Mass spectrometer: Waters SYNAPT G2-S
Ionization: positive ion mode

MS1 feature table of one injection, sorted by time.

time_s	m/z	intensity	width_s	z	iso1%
42	158.964	5.1e4	20	-	-
46	203.053	6.5e4	12	1	6
46	118.087	1.7e4	20	1	4
46	144.102	9.6e3	12	1	8
51	158.118	1.7e4	21	-	-
54	135.003	3.1e3	12	-	-
59	149.019	3.0e3	15	-	-
59	350.083	2.4e3	15	-	-
59	173.079	2.1e3	33	-	-
62	188.071	5.5e4	12	1	13
62	146.060	2.8e4	12	1	9
62	120.081	2.3e4	12	1	9
62	349.183	1.1e4	16	1	14
62	217.105	1.1e4	16	-	-
62	144.081	9.8e3	12	-	-
62	249.061	9.3e3	16	-	-
62	118.066	8.3e3	20	-	-
62	393.210	7.1e3	20	-	-
62	201.074	5.1e3	20	-	-
62	152.071	5.1e3	16	-	-
62	437.235	4.4e3	20	-	-
62	170.060	4.0e3	20	-	-
62	227.079	3.5e3	20	-	-
62	103.055	3.2e3	12	-	-
62	166.086	2.8e3	16	-	-
62	157.083	2.4e3	12	-	-
62	159.092	2.0e3	16	-	-
62	143.074	1.8e3	20	-	-
62	130.066	1.6e3	16	-	-
66	305.157	4.1e4	16	-	-
66	131.930	3.3e3	25	-	-
66	133.928	1.7e3	20	-	-
74	114.985	5.2e3	28	1	9
74	174.034	2.8e3	36	1	10
74	111.985	2.1e3	36	-	-
74	130.979	1.6e3	40	-	-
82	141.959	8.2e3	64	1	8
87	191.941	5.9e3	59	-	-
87	155.003	4.1e3	64	1	10
87	209.964	3.3e3	53	-	-
